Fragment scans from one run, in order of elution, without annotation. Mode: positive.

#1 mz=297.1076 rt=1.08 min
(166.0723, 100)
(119.0476, 24)
(167.0592, 24)
(136.0741, 23)
(149.0445, 15)
(123.0432, 14)
(91.0554, 13)
(135.0297, 12)
(147.0408, 12)
(110.0357, 10)

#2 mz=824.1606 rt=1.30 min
(622.0266, 100)
(203.1408, 32)
(132.1036, 12)
(624.0473, 10)
(621.9606, 9)
(204.0872, 8)
(231.0854, 7)
(137.0440, 7)
(204.0649, 7)
(86.0988, 6)

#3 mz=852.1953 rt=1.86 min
(231.1696, 100)
(229.1539, 56)
(86.0979, 25)
(622.0306, 23)
(232.1711, 12)
(230.1577, 11)
(118.0877, 10)
(233.1484, 9)
(141.0222, 7)
(204.0854, 6)

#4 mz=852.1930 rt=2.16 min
(231.1709, 100)
(622.0325, 33)
(232.1740, 21)
(185.1582, 6)
(138.0520, 5)
(623.0384, 5)
(292.1014, 5)
(233.1460, 5)
(86.0992, 5)
(215.1379, 4)

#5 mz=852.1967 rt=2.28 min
(231.1696, 100)
(622.0338, 33)
(229.1531, 22)
(232.1697, 17)
(185.1622, 9)
(623.0363, 5)
(86.0970, 5)
(138.0582, 4)
(233.1746, 3)
(87.0991, 3)

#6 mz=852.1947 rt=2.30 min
(231.1689, 100)
(622.0334, 36)
(229.1528, 20)
(232.1708, 16)
(86.0966, 8)
(116.0714, 4)
(623.0298, 4)
(185.1670, 3)
(233.1795, 2)
(230.1528, 2)

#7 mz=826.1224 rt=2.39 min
(622.0280, 100)
(188.0694, 58)
(205.0956, 27)
(623.0356, 12)
(189.0722, 7)
(146.0602, 5)
(624.0486, 3)
(622.9526, 3)

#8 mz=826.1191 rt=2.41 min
(622.0296, 100)
(188.0709, 59)
(205.0964, 30)
(623.0258, 13)
(189.0752, 7)
(146.0613, 3)
(624.0383, 3)
(206.0980, 2)
(159.0888, 2)
(204.0874, 2)

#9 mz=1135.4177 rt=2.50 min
(274.0921, 100)
(366.1367, 96)
(292.1016, 76)
(657.2405, 57)
(204.0858, 27)
(658.2540, 26)
(204.0503, 15)
(275.0734, 14)
(658.2030, 14)
(367.1517, 13)

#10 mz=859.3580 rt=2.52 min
(204.0890, 100)
(366.1374, 44)
(704.3495, 42)
(163.0618, 36)
(705.3583, 29)
(173.0925, 29)
(528.1923, 20)
(532.2589, 16)
(145.0550, 14)
(852.2843, 12)

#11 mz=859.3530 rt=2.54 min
(204.0851, 100)
(163.0610, 48)
(704.3460, 38)
(366.1355, 36)
(173.0915, 29)
(705.3494, 24)
(168.0633, 15)
(274.1391, 15)
(325.1139, 15)
(145.0501, 13)

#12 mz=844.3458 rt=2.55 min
(204.0858, 100)
(704.3471, 44)
(163.0591, 41)
(366.1416, 23)
(705.3632, 21)
(173.0950, 19)
(528.1923, 14)
(325.1106, 13)
(532.2529, 11)
(295.1086, 9)

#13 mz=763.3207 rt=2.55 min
(204.0882, 100)
(163.0599, 50)
(173.0910, 43)
(704.3502, 32)
(760.4234, 29)
(366.1400, 22)
(295.1012, 19)
(186.0768, 18)
(705.3508, 17)
(274.1413, 16)

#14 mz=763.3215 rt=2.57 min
(204.0866, 100)
(173.0918, 33)
(704.3496, 33)
(163.0599, 29)
(366.1385, 26)
(760.4302, 15)
(168.0652, 15)
(705.3564, 13)
(145.0509, 12)
(532.2576, 12)

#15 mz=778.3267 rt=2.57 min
(204.0849, 100)
(704.3502, 42)
(163.0611, 32)
(173.0907, 20)
(366.1408, 19)
(532.2615, 15)
(705.3532, 14)
(186.0779, 14)
(138.0544, 12)
(168.0647, 10)

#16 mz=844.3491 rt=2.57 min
(204.0857, 100)
(704.3453, 40)
(163.0603, 37)
(173.0926, 22)
(366.1382, 22)
(205.0935, 12)
(705.3693, 12)
(295.1020, 12)
(127.0375, 12)
(528.1942, 10)

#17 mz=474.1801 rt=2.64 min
(345.1281, 100)
(327.1202, 47)
(302.1221, 21)
(346.1300, 19)
(132.0450, 16)
(259.1163, 12)
(284.1119, 9)
(328.1167, 6)
(134.0564, 5)
(303.1297, 5)

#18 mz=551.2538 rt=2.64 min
(187.1054, 100)
(223.1071, 55)
(267.0938, 28)
(224.1100, 20)
(251.1065, 18)
(136.0746, 18)
(187.0766, 11)
(301.1513, 10)
(284.1231, 10)
(188.1127, 9)

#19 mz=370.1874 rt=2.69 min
(136.0774, 100)
(209.1420, 52)
(110.0729, 49)
(230.0765, 18)
(116.0719, 16)
(147.1137, 16)
(137.0796, 15)
(84.0826, 15)
(129.1016, 13)
(189.0686, 13)

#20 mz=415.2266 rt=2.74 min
(187.1085, 100)
(201.1246, 34)
(229.1563, 31)
(212.1071, 19)
(155.0845, 19)
(183.1498, 17)
(147.1132, 13)
(203.1032, 10)
(188.1102, 9)
(175.1181, 8)

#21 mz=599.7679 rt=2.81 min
(136.0777, 100)
(348.1228, 31)
(312.1923, 28)
(366.1310, 23)
(203.0654, 19)
(175.0705, 17)
(235.1389, 15)
(213.1219, 14)
(255.1470, 14)
(367.1330, 13)

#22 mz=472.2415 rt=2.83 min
(244.1633, 100)
(199.1796, 34)
(147.1136, 28)
(229.1520, 22)
(162.0572, 16)
(245.1691, 16)
(130.0840, 14)
(155.0826, 14)
(226.1516, 14)
(227.1068, 13)

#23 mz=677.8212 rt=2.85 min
(677.8154, 100)
(348.1153, 67)
(136.0762, 48)
(366.1320, 45)
(465.2016, 30)
(208.0586, 26)
(674.3491, 18)
(676.3105, 18)
(187.1096, 14)
(437.1999, 14)

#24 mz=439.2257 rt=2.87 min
(215.1403, 100)
(110.0719, 65)
(143.1201, 51)
(267.1118, 30)
(171.1156, 28)
(356.1477, 28)
(227.1053, 27)
(396.1574, 26)
(378.1490, 19)
(199.1086, 18)

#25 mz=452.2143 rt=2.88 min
(136.0778, 100)
(120.0836, 61)
(233.1662, 27)
(175.1193, 26)
(129.1046, 23)
(175.0732, 21)
(261.1572, 16)
(147.1139, 12)
(116.0719, 12)
(390.2524, 12)

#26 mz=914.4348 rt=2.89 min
(914.4370, 100)
(686.2870, 57)
(669.2628, 42)
(599.2535, 27)
(582.2267, 22)
(652.2321, 17)
(229.1533, 17)
(687.2859, 16)
(670.2591, 15)
(668.2690, 14)

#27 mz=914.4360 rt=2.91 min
(914.4345, 100)
(669.2650, 46)
(686.2867, 45)
(599.2621, 29)
(652.2336, 19)
(471.1995, 18)
(582.2357, 18)
(668.2776, 16)
(454.1705, 15)
(651.2485, 15)

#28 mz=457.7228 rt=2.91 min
(229.1545, 100)
(230.1535, 15)
(243.1125, 14)
(183.1532, 12)
(215.1425, 11)
(373.1712, 10)
(130.0851, 10)
(158.0910, 8)
(174.0553, 8)
(169.0607, 7)

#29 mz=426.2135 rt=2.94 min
(244.1681, 100)
(217.0844, 60)
(177.0576, 41)
(237.1234, 28)
(147.1137, 26)
(181.0620, 25)
(136.0775, 23)
(245.0789, 20)
(199.0742, 17)
(265.1202, 16)

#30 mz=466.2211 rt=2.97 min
(136.0784, 100)
(147.0783, 56)
(217.1311, 32)
(337.2058, 24)
(199.1052, 20)
(215.1434, 18)
(201.1259, 17)
(120.0837, 16)
(129.1055, 16)
(171.1135, 15)

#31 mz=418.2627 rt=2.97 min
(151.0402, 100)
(254.1653, 23)
(186.0893, 23)
(147.1146, 20)
(152.0453, 14)
(201.1237, 14)
(368.2425, 14)
(177.0547, 14)
(129.1056, 13)
(215.1008, 12)

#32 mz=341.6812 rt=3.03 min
(110.0746, 100)
(86.1012, 21)
(324.1360, 17)
(306.1246, 16)
(253.0995, 12)
(207.0914, 10)
(267.1153, 9)
(252.1170, 9)
(249.1003, 9)
(156.0789, 8)

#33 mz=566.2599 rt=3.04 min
(201.0871, 100)
(136.0793, 31)
(219.0978, 26)
(203.1014, 20)
(127.0412, 20)
(217.1137, 18)
(102.0578, 18)
(213.1229, 17)
(221.0919, 16)
(185.1281, 14)

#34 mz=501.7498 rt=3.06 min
(217.0844, 100)
(245.0777, 98)
(215.1387, 54)
(325.2174, 36)
(229.1250, 31)
(187.1450, 24)
(286.1415, 23)
(213.1241, 23)
(246.0855, 21)
(261.1274, 21)

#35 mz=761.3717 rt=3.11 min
(761.3705, 100)
(213.1601, 88)
(328.1871, 76)
(185.1641, 68)
(434.1857, 64)
(375.1138, 63)
(260.0868, 55)
(549.2173, 53)
(416.1783, 46)
(587.2673, 45)

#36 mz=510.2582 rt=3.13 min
(260.0889, 100)
(203.0668, 84)
(373.1714, 36)
(175.0717, 35)
(327.1706, 34)
(345.1784, 29)
(143.1193, 26)
(284.1994, 20)
(258.1486, 19)
(229.1166, 19)

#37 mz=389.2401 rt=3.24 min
(143.1194, 100)
(86.0979, 68)
(110.0725, 49)
(120.0823, 33)
(129.1023, 23)
(104.0550, 16)
(175.0411, 15)
(197.1279, 14)
(207.0862, 14)
(147.0453, 14)

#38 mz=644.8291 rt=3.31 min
(214.1189, 100)
(232.1416, 37)
(285.1560, 35)
(529.2274, 32)
(602.3283, 25)
(400.1853, 23)
(186.0846, 19)
(628.2993, 18)
(416.2592, 17)
(430.1527, 14)

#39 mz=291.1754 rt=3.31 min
(110.0713, 100)
(223.1559, 50)
(251.1492, 50)
(178.1336, 46)
(86.0980, 18)
(233.1416, 15)
(179.1336, 14)
(120.0800, 12)
(206.1274, 11)
(205.1409, 10)

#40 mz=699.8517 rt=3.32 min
(229.1569, 100)
(699.8459, 23)
(230.1572, 20)
(129.1049, 13)
(357.2470, 9)
(698.2958, 8)
(231.1669, 8)
(691.8240, 6)
(207.0688, 6)
(458.2026, 6)

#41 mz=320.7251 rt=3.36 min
(244.1640, 100)
(147.1140, 63)
(143.1229, 40)
(129.1016, 22)
(226.1514, 19)
(185.1623, 19)
(130.0892, 19)
(84.0848, 16)
(120.0828, 15)
(199.1798, 14)

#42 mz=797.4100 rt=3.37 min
(415.2203, 100)
(599.3446, 88)
(583.2775, 73)
(486.2573, 57)
(528.3092, 50)
(203.1039, 49)
(397.2090, 47)
(215.1395, 45)
(468.2500, 29)
(581.3292, 28)

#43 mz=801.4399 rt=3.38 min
(599.3428, 100)
(415.2201, 87)
(203.1040, 64)
(486.2598, 59)
(528.3052, 57)
(397.2103, 55)
(600.3456, 36)
(468.2494, 33)
(581.3340, 26)
(357.2151, 24)

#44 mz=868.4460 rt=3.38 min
(654.3164, 100)
(655.3192, 36)
(868.4549, 35)
(482.3066, 23)
(268.1698, 23)
(215.1418, 19)
(626.3231, 12)
(555.2468, 12)
(387.1586, 10)
(656.3209, 9)

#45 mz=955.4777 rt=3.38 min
(741.3467, 100)
(955.4748, 44)
(742.3457, 35)
(482.2986, 31)
(474.1863, 22)
(268.1661, 12)
(215.1389, 11)
(713.3447, 9)
(642.2728, 9)
(723.3384, 9)

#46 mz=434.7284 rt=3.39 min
(215.1404, 100)
(136.0780, 36)
(173.1302, 30)
(201.1264, 29)
(86.0996, 27)
(169.0987, 25)
(201.0879, 24)
(189.0889, 21)
(120.0816, 20)
(216.1391, 18)

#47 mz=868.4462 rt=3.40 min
(654.3087, 100)
(655.3145, 45)
(868.4431, 28)
(215.1390, 21)
(268.1701, 18)
(555.2413, 17)
(387.1465, 14)
(482.2955, 13)
(626.3105, 13)
(636.2969, 10)

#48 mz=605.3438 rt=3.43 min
(295.1815, 100)
(313.1901, 92)
(229.1667, 85)
(341.1853, 85)
(323.1738, 73)
(331.2035, 69)
(359.2022, 54)
(279.1488, 53)
(236.1226, 51)
(218.1162, 48)

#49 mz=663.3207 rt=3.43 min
(628.3487, 100)
(386.1700, 48)
(629.3391, 29)
(663.3257, 28)
(303.1349, 24)
(404.1825, 21)
(208.0591, 21)
(517.2064, 19)
(175.1187, 17)
(361.1860, 16)

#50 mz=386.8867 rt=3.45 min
(229.1525, 100)
(129.1049, 67)
(203.1016, 49)
(120.0837, 37)
(86.0976, 36)
(244.1685, 32)
(240.1337, 31)
(212.1349, 27)
(143.1183, 27)
(201.1255, 25)

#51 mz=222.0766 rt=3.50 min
(144.0452, 100)
(162.0572, 99)
(116.0516, 76)
(134.0640, 42)
(148.0411, 18)
(163.0592, 14)
(92.0513, 13)
(117.0579, 5)
(145.0555, 5)
(117.0350, 5)

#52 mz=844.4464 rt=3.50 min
(557.2971, 100)
(355.1654, 63)
(844.4480, 51)
(644.3312, 37)
(755.4019, 27)
(558.3007, 25)
(468.2491, 22)
(642.3121, 21)
(555.2841, 17)
(331.2008, 16)

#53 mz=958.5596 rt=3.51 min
(314.2253, 100)
(213.0942, 85)
(447.2635, 84)
(300.1632, 70)
(169.1022, 68)
(301.1610, 55)
(643.3647, 53)
(523.2769, 53)
(203.1050, 52)
(352.1143, 52)

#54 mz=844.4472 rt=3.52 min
(557.2980, 100)
(355.1610, 65)
(844.4471, 53)
(558.3024, 28)
(755.4008, 27)
(642.3138, 26)
(644.3260, 24)
(468.2466, 17)
(737.3835, 15)
(227.1043, 15)

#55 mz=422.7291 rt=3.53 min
(136.0758, 100)
(340.1989, 39)
(173.1295, 39)
(124.0871, 36)
(227.1024, 25)
(211.1457, 24)
(183.1518, 23)
(355.1661, 20)
(314.1371, 18)
(263.1175, 16)

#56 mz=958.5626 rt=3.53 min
(958.5765, 100)
(263.1446, 9)
(333.2155, 7)
(181.0540, 6)
(352.1080, 6)
(315.1868, 5)
(366.1434, 5)
(230.1130, 5)
(422.2345, 5)
(368.1941, 5)

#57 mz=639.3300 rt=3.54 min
(243.1353, 100)
(263.1404, 59)
(136.0778, 51)
(215.1401, 46)
(295.1672, 39)
(249.1606, 36)
(406.1995, 34)
(323.1616, 29)
(265.1547, 24)
(293.1527, 22)

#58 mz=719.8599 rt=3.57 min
(628.3455, 100)
(719.8645, 34)
(629.3473, 31)
(361.1826, 27)
(201.1248, 21)
(416.2197, 17)
(285.1189, 13)
(303.1299, 13)
(315.1682, 12)
(240.1342, 12)

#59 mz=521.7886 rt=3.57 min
(136.0774, 100)
(177.0548, 34)
(127.0894, 29)
(155.0846, 24)
(120.0695, 22)
(292.1306, 20)
(219.1347, 18)
(221.0902, 18)
(137.0800, 15)
(201.1258, 15)

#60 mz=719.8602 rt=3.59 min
(628.3444, 100)
(416.2107, 34)
(160.0434, 27)
(629.3490, 23)
(388.2165, 20)
(173.1316, 19)
(334.0973, 17)
(303.1284, 17)
(213.1234, 16)
(201.0939, 15)

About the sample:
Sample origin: Mus musculus
Instrument: maXis
Treatment: gavage of Taurocholic acid
Material: caecum
Method: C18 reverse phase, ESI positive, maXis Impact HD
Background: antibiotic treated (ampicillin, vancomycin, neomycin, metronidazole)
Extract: methanol-water (7:3)
Health: healthy
Title: Antibiotic Mice All Tissue
